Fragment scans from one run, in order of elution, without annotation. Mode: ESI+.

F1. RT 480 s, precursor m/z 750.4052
{713.386, 7}
{712.378, 23}
{711.380, 50}
{710.382, 53}
{709.378, 100}
{696.351, 5}
{695.344, 12}
{694.352, 12}
{693.347, 20}
{685.427, 3}
{656.321, 4}
{655.307, 2}
{653.314, 5}
{631.417, 4}
{571.243, 2}
{521.223, 3}
{489.166, 2}
{487.228, 2}
{487.188, 4}
{472.816, 2}
{441.298, 2}
{335.062, 3}
{333.062, 3}
{331.151, 2}
{315.056, 2}
{299.017, 2}
{219.099, 2}
{147.116, 3}

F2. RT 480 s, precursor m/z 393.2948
{393.297, 14}
{391.296, 5}
{377.266, 5}
{312.320, 5}
{306.171, 5}
{298.334, 5}
{281.165, 6}
{259.098, 6}
{229.164, 6}
{208.172, 5}
{208.121, 6}
{204.174, 4}
{161.066, 6}
{155.016, 5}
{151.032, 6}
{150.029, 18}
{149.022, 100}
{146.835, 5}
{145.101, 7}
{142.115, 4}
{141.946, 7}
{137.117, 6}
{135.120, 6}
{121.026, 5}
{106.064, 5}
{98.961, 4}
{60.989, 6}
{59.055, 6}

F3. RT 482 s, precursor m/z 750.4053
{713.368, 2}
{712.383, 20}
{711.379, 48}
{710.381, 39}
{710.286, 3}
{709.379, 100}
{696.351, 3}
{695.345, 11}
{694.351, 9}
{693.347, 22}
{685.432, 4}
{677.315, 2}
{656.329, 2}
{655.329, 4}
{654.327, 2}
{653.317, 4}
{639.294, 2}
{632.428, 4}
{631.430, 2}
{489.193, 2}
{487.170, 4}
{471.145, 2}
{447.158, 2}
{413.269, 2}
{387.206, 4}
{335.072, 2}
{331.140, 2}
{320.034, 3}

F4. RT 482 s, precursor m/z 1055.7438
{703.492, 2}
{688.441, 3}
{687.435, 14}
{686.604, 2}
{686.438, 55}
{686.226, 3}
{686.106, 2}
{685.434, 100}
{674.415, 3}
{667.795, 3}
{656.058, 2}
{645.588, 2}
{642.961, 3}
{599.427, 2}
{572.462, 2}
{564.390, 2}
{544.338, 3}
{513.209, 3}
{501.490, 3}
{397.293, 3}
{395.297, 5}
{395.176, 2}
{394.303, 10}
{393.296, 44}
{378.795, 2}
{346.913, 2}
{208.802, 2}
{192.871, 2}

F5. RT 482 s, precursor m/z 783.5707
{685.433, 5}
{663.448, 4}
{608.374, 5}
{607.391, 12}
{552.331, 7}
{551.341, 6}
{495.264, 7}
{439.210, 11}
{430.886, 4}
{415.277, 6}
{414.268, 12}
{413.266, 40}
{395.301, 5}
{394.298, 18}
{393.298, 50}
{383.136, 5}
{373.310, 4}
{302.144, 7}
{301.145, 8}
{281.180, 4}
{195.102, 4}
{124.086, 12}
{123.095, 7}
{122.097, 100}
{121.988, 4}
{107.070, 10}
{106.065, 4}
{87.099, 4}

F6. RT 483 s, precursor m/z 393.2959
{391.344, 5}
{391.316, 7}
{378.222, 8}
{361.139, 7}
{328.062, 7}
{308.205, 9}
{283.037, 10}
{278.149, 7}
{242.136, 8}
{239.098, 9}
{226.154, 4}
{225.045, 10}
{188.061, 5}
{186.136, 6}
{167.028, 8}
{151.079, 5}
{151.030, 8}
{150.024, 46}
{149.023, 100}
{148.994, 8}
{136.020, 7}
{132.045, 7}
{121.977, 6}
{121.026, 10}
{112.037, 9}
{99.033, 7}
{93.034, 7}
{45.012, 11}

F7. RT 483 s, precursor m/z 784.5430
{782.298, 4}
{781.532, 4}
{685.429, 4}
{663.452, 9}
{608.411, 5}
{607.388, 14}
{582.382, 4}
{552.329, 7}
{551.331, 10}
{497.265, 5}
{495.266, 18}
{440.202, 4}
{439.197, 13}
{416.250, 4}
{393.300, 5}
{279.159, 5}
{260.895, 4}
{259.152, 4}
{124.087, 32}
{123.094, 26}
{122.097, 100}
{122.043, 5}
{116.933, 5}
{108.082, 4}
{107.073, 6}
{106.064, 9}
{93.062, 5}
{86.071, 5}

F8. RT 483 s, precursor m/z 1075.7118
{968.692, 5}
{687.430, 7}
{686.443, 40}
{685.435, 100}
{631.981, 5}
{595.107, 6}
{571.368, 6}
{494.269, 5}
{414.771, 5}
{414.277, 10}
{413.898, 7}
{413.425, 6}
{413.266, 41}
{411.302, 8}
{372.119, 6}
{355.004, 8}
{342.003, 5}
{339.171, 5}
{301.166, 6}
{301.128, 5}
{295.881, 5}
{282.060, 6}
{281.038, 6}
{256.949, 6}
{251.194, 5}
{243.948, 5}
{222.993, 5}
{81.983, 6}

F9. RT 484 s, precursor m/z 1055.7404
{1011.205, 25}
{979.638, 22}
{891.995, 23}
{880.636, 22}
{821.488, 27}
{687.473, 46}
{686.438, 48}
{685.437, 100}
{544.120, 22}
{519.097, 24}
{447.908, 30}
{398.300, 22}
{398.209, 39}
{397.294, 27}
{396.357, 24}
{395.166, 24}
{394.292, 23}
{393.300, 76}
{393.133, 22}
{390.299, 30}
{381.826, 29}
{355.072, 25}
{229.043, 25}
{226.948, 22}
{157.179, 21}
{156.947, 26}
{155.971, 24}
{129.990, 25}

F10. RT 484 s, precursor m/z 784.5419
{781.502, 5}
{735.427, 3}
{686.423, 4}
{685.422, 7}
{664.457, 6}
{663.466, 5}
{663.451, 4}
{608.392, 6}
{607.380, 10}
{591.776, 3}
{552.323, 4}
{551.328, 9}
{549.346, 3}
{531.808, 3}
{496.287, 4}
{495.264, 7}
{494.326, 3}
{440.201, 4}
{439.197, 8}
{383.140, 4}
{327.074, 4}
{158.961, 4}
{147.124, 3}
{124.089, 16}
{123.093, 24}
{122.096, 100}
{122.070, 3}
{100.917, 4}

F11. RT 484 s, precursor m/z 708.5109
{706.482, 14}
{706.145, 14}
{705.954, 14}
{705.436, 25}
{688.476, 15}
{687.469, 22}
{668.098, 14}
{664.465, 25}
{663.454, 29}
{608.393, 30}
{607.388, 38}
{569.364, 20}
{555.371, 14}
{553.330, 20}
{552.321, 34}
{551.324, 77}
{496.269, 18}
{495.260, 100}
{479.255, 15}
{460.134, 14}
{439.201, 69}
{422.752, 13}
{383.181, 14}
{383.139, 31}
{298.127, 13}
{293.707, 16}
{255.143, 15}
{151.107, 14}

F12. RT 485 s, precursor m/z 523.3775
{523.373, 23}
{521.358, 17}
{517.425, 14}
{499.277, 14}
{482.291, 32}
{481.352, 14}
{481.279, 100}
{481.214, 18}
{420.900, 16}
{411.242, 15}
{411.121, 15}
{389.181, 13}
{376.250, 14}
{369.209, 24}
{333.190, 19}
{330.149, 14}
{321.144, 15}
{298.340, 14}
{270.324, 15}
{244.106, 18}
{227.206, 14}
{227.125, 15}
{216.171, 15}
{184.889, 27}
{184.113, 16}
{162.910, 17}
{130.162, 16}
{109.061, 16}

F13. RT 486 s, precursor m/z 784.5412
{782.913, 3}
{685.455, 8}
{685.434, 6}
{685.424, 7}
{663.443, 4}
{608.381, 4}
{607.383, 9}
{568.658, 4}
{552.331, 5}
{551.323, 8}
{496.268, 11}
{495.264, 16}
{440.207, 8}
{439.194, 5}
{383.152, 4}
{281.919, 5}
{233.167, 4}
{124.086, 36}
{123.094, 21}
{122.095, 100}
{110.917, 4}
{110.866, 4}
{107.072, 16}
{106.060, 3}
{102.967, 4}
{77.936, 3}
{65.097, 3}
{59.894, 4}

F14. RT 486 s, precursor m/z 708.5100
{704.453, 12}
{687.468, 17}
{665.434, 14}
{663.463, 21}
{647.435, 12}
{609.391, 17}
{608.391, 29}
{607.390, 67}
{607.293, 13}
{552.325, 33}
{551.332, 56}
{496.257, 16}
{495.266, 100}
{482.267, 13}
{474.956, 16}
{440.208, 37}
{439.198, 63}
{391.032, 13}
{385.238, 12}
{384.145, 19}
{384.116, 17}
{383.146, 26}
{327.080, 14}
{283.791, 12}
{267.104, 12}
{250.167, 12}
{243.165, 17}
{214.873, 14}

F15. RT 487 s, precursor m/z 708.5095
{706.495, 21}
{705.482, 27}
{700.455, 13}
{685.428, 16}
{682.441, 14}
{670.730, 12}
{669.470, 17}
{663.453, 30}
{611.878, 13}
{608.390, 24}
{607.475, 13}
{607.393, 57}
{552.325, 16}
{551.331, 77}
{510.391, 11}
{495.264, 100}
{441.208, 21}
{440.210, 12}
{439.244, 16}
{439.200, 74}
{408.771, 15}
{383.148, 29}
{380.237, 12}
{372.257, 12}
{327.079, 16}
{267.013, 15}
{134.095, 13}
{129.998, 12}

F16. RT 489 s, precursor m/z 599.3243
{599.319, 100}
{597.353, 9}
{596.382, 13}
{554.860, 10}
{535.353, 8}
{529.048, 8}
{508.549, 8}
{452.447, 9}
{439.339, 9}
{436.003, 8}
{419.089, 10}
{393.192, 8}
{361.654, 13}
{349.200, 11}
{340.364, 9}
{327.208, 11}
{312.293, 9}
{291.008, 9}
{268.179, 11}
{239.948, 10}
{224.830, 9}
{223.088, 9}
{217.105, 8}
{208.135, 10}
{190.850, 9}
{184.881, 8}
{181.082, 9}
{149.135, 9}

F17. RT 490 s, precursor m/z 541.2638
{541.266, 17}
{538.268, 6}
{373.078, 9}
{357.068, 10}
{356.071, 8}
{355.069, 33}
{304.072, 12}
{303.051, 21}
{302.055, 26}
{301.057, 100}
{300.914, 6}
{300.048, 10}
{270.088, 5}
{269.085, 12}
{268.074, 16}
{267.074, 15}
{262.060, 5}
{252.057, 7}
{236.106, 7}
{210.097, 6}
{201.162, 5}
{200.866, 6}
{195.094, 5}
{163.017, 5}
{150.026, 5}
{136.092, 5}
{120.064, 5}
{118.054, 8}

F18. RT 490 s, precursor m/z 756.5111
{756.507, 16}
{754.862, 15}
{753.474, 16}
{714.389, 29}
{713.386, 83}
{712.381, 100}
{711.376, 48}
{710.383, 16}
{697.348, 19}
{696.339, 22}
{695.346, 19}
{687.438, 22}
{686.442, 57}
{685.435, 88}
{663.457, 15}
{656.330, 15}
{632.429, 15}
{517.494, 17}
{495.820, 17}
{492.188, 21}
{483.295, 16}
{440.187, 15}
{422.802, 16}
{380.160, 16}
{208.130, 16}
{115.072, 16}
{101.071, 16}
{94.066, 77}

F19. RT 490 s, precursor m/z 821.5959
{821.592, 100}
{795.518, 10}
{787.053, 11}
{785.892, 9}
{782.391, 9}
{733.545, 10}
{687.443, 15}
{686.441, 25}
{685.434, 55}
{598.137, 9}
{565.309, 10}
{513.341, 11}
{507.235, 9}
{493.797, 10}
{394.923, 9}
{376.903, 11}
{316.914, 10}
{302.685, 10}
{242.898, 9}
{162.127, 30}
{161.109, 32}
{160.114, 9}
{159.094, 9}
{158.156, 9}
{158.097, 32}
{146.080, 9}
{145.072, 11}
{115.072, 9}

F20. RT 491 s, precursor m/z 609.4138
{609.414, 100}
{607.407, 20}
{607.058, 23}
{605.936, 18}
{553.413, 16}
{551.112, 17}
{537.326, 16}
{523.386, 25}
{519.311, 17}
{426.493, 18}
{369.207, 18}
{355.068, 16}
{306.213, 18}
{294.154, 21}
{283.265, 18}
{267.000, 23}
{257.713, 21}
{256.239, 16}
{249.029, 22}
{184.892, 19}
{157.122, 23}
{149.045, 23}
{138.005, 24}
{129.994, 17}
{107.073, 27}
{101.059, 15}
{93.024, 22}
{80.041, 18}

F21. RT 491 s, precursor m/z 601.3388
{601.337, 100}
{599.438, 11}
{599.375, 9}
{598.402, 10}
{576.432, 6}
{554.238, 6}
{519.370, 7}
{422.974, 6}
{395.157, 8}
{386.199, 9}
{374.061, 6}
{363.965, 7}
{337.364, 7}
{336.239, 7}
{321.024, 8}
{285.131, 7}
{268.271, 7}
{255.242, 6}
{240.960, 7}
{239.101, 8}
{236.933, 10}
{230.997, 9}
{210.101, 6}
{196.113, 6}
{173.094, 7}
{158.964, 7}
{150.075, 6}
{133.081, 8}

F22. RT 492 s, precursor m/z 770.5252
{767.536, 8}
{767.118, 9}
{756.488, 8}
{748.778, 8}
{729.374, 8}
{712.374, 12}
{687.446, 8}
{686.432, 12}
{685.437, 28}
{677.139, 10}
{607.373, 11}
{552.315, 11}
{444.307, 9}
{438.802, 8}
{323.257, 8}
{247.017, 9}
{226.948, 8}
{195.000, 13}
{178.106, 10}
{166.792, 8}
{158.956, 8}
{157.122, 8}
{110.066, 11}
{109.076, 17}
{109.055, 8}
{108.081, 100}
{75.987, 8}
{51.020, 8}

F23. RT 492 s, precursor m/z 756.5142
{754.826, 14}
{752.426, 12}
{714.406, 25}
{713.389, 58}
{712.385, 100}
{711.379, 65}
{697.350, 15}
{696.352, 40}
{695.343, 15}
{692.410, 17}
{687.455, 22}
{686.438, 61}
{685.438, 73}
{641.323, 16}
{600.354, 15}
{524.229, 12}
{523.324, 15}
{512.918, 12}
{491.174, 20}
{423.285, 13}
{387.210, 12}
{384.138, 14}
{331.143, 14}
{298.035, 16}
{263.193, 15}
{215.140, 16}
{147.122, 14}
{94.066, 77}

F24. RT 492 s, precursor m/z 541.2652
{539.405, 23}
{539.362, 40}
{538.404, 27}
{538.319, 23}
{523.256, 25}
{503.276, 28}
{496.339, 22}
{418.321, 28}
{371.210, 42}
{356.108, 21}
{356.073, 34}
{341.158, 27}
{335.112, 35}
{333.180, 27}
{320.193, 21}
{303.059, 24}
{301.058, 100}
{299.993, 26}
{297.771, 24}
{274.052, 27}
{255.065, 32}
{236.021, 23}
{235.089, 26}
{202.163, 21}
{195.086, 27}
{184.887, 29}
{150.021, 23}
{124.992, 22}

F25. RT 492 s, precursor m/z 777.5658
{777.572, 100}
{773.526, 7}
{731.015, 6}
{727.473, 5}
{619.391, 5}
{618.742, 7}
{608.402, 5}
{607.413, 7}
{607.374, 6}
{551.326, 11}
{547.874, 6}
{525.863, 5}
{523.661, 6}
{497.267, 8}
{496.294, 7}
{495.259, 13}
{493.854, 5}
{439.365, 5}
{439.195, 8}
{428.321, 5}
{347.800, 5}
{228.204, 5}
{185.111, 6}
{118.090, 12}
{116.108, 6}
{115.094, 7}
{114.092, 9}
{108.080, 6}

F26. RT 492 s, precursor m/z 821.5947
{821.599, 55}
{819.545, 18}
{818.587, 13}
{786.506, 14}
{779.539, 12}
{699.488, 13}
{686.431, 42}
{685.539, 16}
{685.435, 100}
{612.426, 12}
{583.892, 16}
{552.412, 15}
{552.311, 12}
{465.329, 14}
{438.285, 14}
{411.756, 14}
{223.142, 16}
{164.144, 12}
{164.099, 13}
{163.145, 12}
{162.125, 37}
{161.108, 90}
{158.157, 13}
{158.124, 13}
{158.095, 35}
{157.082, 16}
{102.985, 12}
{96.995, 12}

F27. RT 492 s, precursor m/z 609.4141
{609.422, 100}
{607.362, 16}
{606.430, 15}
{606.363, 17}
{605.941, 24}
{604.918, 18}
{577.216, 17}
{574.379, 15}
{545.348, 16}
{516.684, 21}
{503.325, 16}
{490.340, 16}
{459.282, 17}
{343.257, 16}
{332.758, 18}
{331.214, 21}
{277.165, 15}
{233.076, 16}
{221.089, 24}
{210.890, 20}
{200.951, 16}
{191.180, 15}
{184.892, 24}
{182.906, 14}
{167.075, 14}
{149.048, 19}
{147.060, 15}
{142.084, 21}

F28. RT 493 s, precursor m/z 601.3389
{601.341, 100}
{599.345, 8}
{598.368, 12}
{591.845, 8}
{536.893, 12}
{534.295, 8}
{516.665, 9}
{488.283, 9}
{485.731, 10}
{455.374, 9}
{401.210, 8}
{395.181, 9}
{385.202, 8}
{382.364, 8}
{375.313, 8}
{361.072, 10}
{343.175, 8}
{329.188, 9}
{313.307, 9}
{278.133, 12}
{257.170, 9}
{240.948, 8}
{227.104, 10}
{224.944, 9}
{223.106, 9}
{204.089, 9}
{158.966, 8}
{113.135, 9}

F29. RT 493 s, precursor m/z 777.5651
{777.567, 100}
{724.479, 10}
{720.595, 10}
{621.368, 10}
{613.973, 10}
{607.387, 31}
{553.324, 10}
{552.332, 14}
{551.322, 42}
{531.322, 10}
{495.259, 50}
{475.317, 11}
{445.785, 13}
{441.528, 11}
{439.201, 13}
{383.145, 21}
{330.211, 11}
{297.170, 11}
{295.060, 10}
{265.967, 11}
{213.112, 10}
{136.101, 12}
{118.123, 23}
{117.109, 10}
{116.110, 10}
{114.093, 19}
{110.085, 11}
{108.084, 12}

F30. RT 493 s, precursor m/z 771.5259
{769.186, 10}
{767.536, 8}
{686.434, 21}
{685.435, 24}
{607.385, 12}
{562.029, 8}
{551.325, 17}
{536.750, 7}
{495.276, 9}
{440.245, 9}
{440.189, 9}
{439.205, 13}
{438.818, 8}
{435.277, 7}
{385.269, 9}
{383.142, 16}
{360.973, 10}
{219.040, 8}
{123.112, 7}
{110.070, 8}
{109.076, 20}
{108.081, 100}
{107.981, 8}
{102.100, 8}
{100.055, 10}
{85.933, 7}
{77.976, 8}
{52.060, 8}

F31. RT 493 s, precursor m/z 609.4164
{609.414, 100}
{607.417, 15}
{606.882, 18}
{606.387, 15}
{567.350, 16}
{565.309, 15}
{549.408, 18}
{523.265, 18}
{494.283, 16}
{492.139, 17}
{397.118, 15}
{383.142, 24}
{371.379, 16}
{371.237, 21}
{369.207, 16}
{327.072, 15}
{291.206, 19}
{275.695, 17}
{265.020, 15}
{255.230, 18}
{238.163, 23}
{224.947, 15}
{213.144, 16}
{184.893, 16}
{172.108, 15}
{167.080, 16}
{134.991, 20}
{98.987, 18}

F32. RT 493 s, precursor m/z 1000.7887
{686.438, 8}
{685.437, 6}
{682.764, 5}
{665.459, 11}
{664.455, 50}
{663.455, 56}
{609.392, 11}
{608.391, 52}
{607.386, 94}
{607.171, 6}
{554.329, 7}
{553.331, 8}
{552.336, 31}
{551.327, 74}
{496.265, 32}
{495.265, 100}
{486.227, 5}
{441.202, 5}
{440.213, 12}
{439.207, 28}
{366.173, 5}
{358.248, 6}
{344.172, 6}
{341.266, 7}
{340.369, 6}
{335.201, 6}
{291.879, 9}
{217.161, 6}

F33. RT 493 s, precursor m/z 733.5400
{733.544, 100}
{731.515, 10}
{731.439, 6}
{730.955, 8}
{722.382, 10}
{720.349, 9}
{691.407, 8}
{688.463, 7}
{659.811, 6}
{648.413, 6}
{647.432, 15}
{607.431, 6}
{607.387, 7}
{593.298, 6}
{575.992, 7}
{551.322, 10}
{535.298, 7}
{529.365, 8}
{492.987, 7}
{474.345, 7}
{468.132, 7}
{422.094, 6}
{404.245, 6}
{363.181, 6}
{328.156, 6}
{226.943, 7}
{117.092, 11}
{91.899, 6}

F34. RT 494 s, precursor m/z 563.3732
{563.380, 100}
{561.492, 6}
{561.401, 30}
{561.368, 16}
{560.516, 7}
{560.389, 8}
{556.287, 7}
{545.640, 9}
{497.270, 7}
{475.286, 9}
{458.808, 7}
{429.285, 18}
{423.994, 10}
{376.154, 8}
{360.656, 7}
{311.133, 8}
{278.030, 9}
{253.170, 7}
{241.031, 7}
{240.956, 8}
{236.994, 8}
{226.958, 7}
{225.183, 7}
{221.113, 10}
{221.062, 8}
{175.132, 11}
{158.963, 15}
{123.108, 9}

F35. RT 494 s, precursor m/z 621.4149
{621.415, 100}
{619.412, 15}
{619.378, 12}
{618.448, 12}
{617.890, 12}
{617.420, 19}
{614.827, 9}
{579.356, 27}
{557.368, 9}
{413.263, 12}
{404.297, 10}
{371.160, 13}
{363.208, 9}
{340.346, 9}
{289.164, 13}
{284.818, 17}
{284.294, 10}
{276.827, 9}
{251.138, 13}
{243.960, 9}
{240.972, 13}
{235.993, 12}
{215.107, 11}
{212.044, 11}
{164.066, 15}
{153.062, 12}
{143.125, 9}
{135.003, 14}

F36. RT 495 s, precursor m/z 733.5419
{733.540, 100}
{731.487, 7}
{731.159, 7}
{722.808, 7}
{717.670, 7}
{690.449, 7}
{688.457, 7}
{667.379, 7}
{659.075, 8}
{649.407, 6}
{648.048, 7}
{647.418, 11}
{647.349, 9}
{552.229, 8}
{551.328, 9}
{540.745, 7}
{498.656, 8}
{497.829, 7}
{495.263, 10}
{475.295, 7}
{429.305, 7}
{414.283, 7}
{357.344, 6}
{294.947, 8}
{226.954, 9}
{195.147, 12}
{172.022, 6}
{157.899, 6}

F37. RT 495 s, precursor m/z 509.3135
{509.310, 100}
{507.331, 20}
{507.253, 11}
{506.346, 27}
{476.315, 13}
{473.413, 11}
{454.295, 12}
{434.281, 11}
{431.370, 12}
{417.490, 16}
{396.055, 12}
{360.323, 11}
{323.822, 12}
{319.997, 18}
{318.805, 18}
{303.176, 13}
{266.178, 12}
{246.217, 12}
{237.120, 17}
{233.775, 15}
{226.253, 13}
{207.100, 15}
{203.044, 18}
{199.095, 15}
{175.135, 14}
{150.087, 15}
{142.056, 13}
{109.101, 13}

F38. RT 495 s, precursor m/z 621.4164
{621.419, 100}
{619.484, 12}
{619.405, 37}
{618.484, 9}
{618.434, 19}
{617.479, 8}
{616.229, 13}
{611.386, 8}
{592.362, 9}
{583.468, 11}
{574.340, 9}
{507.289, 8}
{505.345, 9}
{435.376, 8}
{421.395, 8}
{419.249, 12}
{415.106, 9}
{371.256, 14}
{340.356, 8}
{312.849, 9}
{311.298, 17}
{292.205, 9}
{285.296, 10}
{279.183, 10}
{248.138, 9}
{219.210, 11}
{201.103, 10}
{177.029, 8}

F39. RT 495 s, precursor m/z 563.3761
{563.378, 100}
{561.500, 22}
{561.439, 15}
{561.388, 16}
{561.381, 16}
{560.369, 10}
{533.857, 15}
{489.718, 16}
{462.285, 10}
{455.892, 14}
{453.223, 12}
{451.191, 12}
{425.963, 19}
{401.245, 10}
{360.308, 10}
{343.190, 10}
{331.220, 12}
{322.169, 10}
{313.127, 13}
{227.083, 13}
{225.196, 16}
{224.195, 17}
{223.091, 10}
{198.963, 15}
{193.164, 11}
{184.889, 15}
{170.010, 12}
{158.969, 12}

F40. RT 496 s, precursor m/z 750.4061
{713.375, 7}
{712.381, 27}
{711.381, 65}
{711.231, 5}
{710.383, 63}
{710.255, 5}
{709.484, 5}
{709.376, 100}
{696.354, 5}
{695.345, 16}
{694.353, 16}
{693.348, 38}
{685.434, 35}
{655.329, 5}
{655.312, 5}
{654.320, 5}
{653.303, 8}
{631.417, 9}
{523.208, 6}
{522.220, 7}
{521.231, 7}
{488.183, 5}
{487.187, 5}
{471.140, 7}
{413.291, 4}
{413.262, 6}
{333.064, 5}
{253.083, 5}

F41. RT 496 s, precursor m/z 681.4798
{679.459, 19}
{678.441, 5}
{665.445, 8}
{664.446, 9}
{663.445, 20}
{609.395, 11}
{608.392, 26}
{607.388, 48}
{553.334, 9}
{552.326, 24}
{551.327, 64}
{497.272, 12}
{496.271, 45}
{495.265, 100}
{441.225, 7}
{441.209, 5}
{440.204, 29}
{439.202, 75}
{384.144, 12}
{383.141, 36}
{342.161, 5}
{341.352, 6}
{340.348, 5}
{339.344, 5}
{328.081, 5}
{327.077, 28}
{251.041, 7}
{233.124, 5}

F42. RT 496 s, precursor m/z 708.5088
{706.425, 22}
{705.500, 19}
{685.443, 15}
{664.517, 15}
{663.459, 29}
{662.445, 15}
{655.930, 15}
{653.373, 15}
{608.402, 45}
{608.371, 22}
{607.384, 84}
{590.077, 15}
{552.335, 46}
{551.326, 100}
{497.276, 17}
{496.272, 36}
{495.264, 95}
{477.227, 16}
{474.002, 16}
{439.205, 80}
{435.359, 15}
{432.101, 17}
{383.140, 51}
{350.190, 17}
{299.059, 26}
{224.108, 21}
{145.101, 18}
{115.076, 19}

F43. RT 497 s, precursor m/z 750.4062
{731.485, 4}
{714.364, 4}
{713.369, 5}
{712.380, 32}
{711.377, 51}
{710.374, 52}
{709.378, 100}
{696.360, 5}
{695.342, 9}
{694.355, 8}
{693.347, 35}
{686.430, 5}
{685.432, 9}
{670.837, 3}
{655.445, 3}
{653.320, 5}
{631.430, 8}
{522.207, 6}
{507.189, 4}
{448.153, 4}
{447.145, 3}
{389.836, 3}
{387.199, 5}
{333.117, 3}
{333.066, 5}
{325.244, 3}
{317.059, 5}
{317.053, 3}

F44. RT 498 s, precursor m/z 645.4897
{645.483, 100}
{643.419, 6}
{611.350, 5}
{607.528, 5}
{607.179, 7}
{543.427, 5}
{523.459, 5}
{516.017, 6}
{504.445, 5}
{494.198, 5}
{489.893, 6}
{464.525, 6}
{459.276, 5}
{447.275, 5}
{445.854, 5}
{441.280, 5}
{409.882, 5}
{407.850, 5}
{381.872, 5}
{347.156, 5}
{338.350, 5}
{307.258, 5}
{247.197, 8}
{180.092, 5}
{168.940, 7}
{151.091, 6}
{147.172, 6}
{121.014, 6}

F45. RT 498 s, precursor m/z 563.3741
{563.371, 100}
{561.493, 22}
{561.404, 51}
{561.366, 24}
{561.080, 13}
{560.519, 14}
{560.399, 16}
{560.349, 12}
{544.491, 14}
{535.168, 16}
{531.293, 12}
{529.084, 16}
{512.127, 15}
{463.328, 14}
{442.318, 14}
{435.255, 17}
{422.748, 13}
{369.194, 19}
{345.250, 12}
{340.191, 13}
{329.209, 15}
{318.165, 23}
{273.824, 12}
{226.963, 26}
{210.121, 16}
{184.197, 17}
{149.052, 16}
{123.114, 20}

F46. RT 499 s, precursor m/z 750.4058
{714.386, 3}
{713.371, 5}
{712.378, 25}
{711.381, 50}
{710.382, 47}
{709.379, 100}
{696.346, 6}
{695.347, 18}
{694.352, 14}
{693.342, 23}
{687.442, 3}
{686.423, 4}
{685.434, 8}
{656.306, 3}
{654.326, 3}
{653.321, 9}
{637.288, 5}
{631.420, 3}
{523.216, 4}
{473.152, 3}
{449.146, 3}
{387.205, 8}
{333.067, 5}
{315.045, 3}
{269.090, 3}
{252.095, 3}
{251.084, 4}
{147.122, 3}

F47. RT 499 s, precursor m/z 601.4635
{601.462, 100}
{599.884, 15}
{599.487, 7}
{598.461, 5}
{598.412, 7}
{597.716, 5}
{596.374, 6}
{571.490, 6}
{566.420, 5}
{548.860, 7}
{518.371, 5}
{491.530, 5}
{412.813, 7}
{378.682, 6}
{371.156, 6}
{363.370, 6}
{330.170, 6}
{329.150, 7}
{328.158, 13}
{311.125, 5}
{284.817, 7}
{227.938, 7}
{226.951, 7}
{175.127, 8}
{147.035, 9}
{135.122, 6}
{131.086, 7}
{98.900, 9}

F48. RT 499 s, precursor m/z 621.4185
{621.422, 100}
{619.399, 26}
{584.361, 10}
{582.448, 12}
{581.447, 9}
{580.322, 9}
{579.373, 9}
{578.324, 9}
{549.504, 9}
{548.320, 11}
{439.338, 9}
{411.140, 16}
{407.191, 9}
{378.085, 9}
{371.236, 10}
{361.124, 9}
{341.363, 10}
{339.145, 11}
{312.271, 11}
{291.157, 11}
{274.951, 9}
{243.963, 11}
{242.126, 11}
{194.957, 9}
{185.035, 10}
{129.992, 12}
{119.080, 9}
{115.074, 8}

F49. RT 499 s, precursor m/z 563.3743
{563.373, 100}
{561.848, 19}
{561.388, 46}
{561.355, 19}
{561.226, 14}
{560.433, 13}
{545.559, 12}
{525.592, 12}
{525.306, 22}
{525.290, 12}
{522.512, 13}
{505.321, 11}
{443.034, 12}
{397.148, 11}
{387.901, 14}
{387.662, 11}
{371.155, 16}
{329.190, 13}
{320.862, 13}
{309.148, 11}
{234.222, 11}
{227.191, 13}
{213.109, 13}
{211.161, 12}
{189.086, 11}
{187.087, 14}
{184.889, 11}
{158.961, 13}

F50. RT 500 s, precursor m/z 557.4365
{557.438, 100}
{555.356, 9}
{554.340, 8}
{554.161, 6}
{552.967, 7}
{543.154, 6}
{527.205, 7}
{513.317, 8}
{504.866, 8}
{504.307, 9}
{447.992, 7}
{399.234, 8}
{380.136, 10}
{369.949, 9}
{361.192, 6}
{360.168, 10}
{355.334, 6}
{333.255, 8}
{321.933, 8}
{283.271, 9}
{281.148, 10}
{261.261, 8}
{193.197, 7}
{189.151, 9}
{187.191, 6}
{135.005, 6}
{123.032, 10}
{111.045, 9}

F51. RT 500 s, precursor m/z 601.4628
{601.466, 100}
{599.895, 14}
{599.540, 11}
{599.457, 24}
{599.392, 14}
{598.408, 15}
{597.906, 11}
{568.255, 12}
{545.365, 13}
{521.726, 12}
{496.794, 11}
{460.224, 14}
{452.290, 11}
{429.494, 12}
{417.249, 16}
{332.079, 12}
{328.158, 14}
{326.225, 13}
{323.170, 16}
{276.157, 14}
{265.957, 15}
{252.869, 13}
{202.868, 11}
{184.973, 12}
{158.951, 11}
{143.023, 19}
{119.082, 17}
{115.083, 13}

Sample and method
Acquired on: maXis
Extract: methanol
Run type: standard
Dose: 10 µM
Title: NIH Pharmacologically Active Library
Accession: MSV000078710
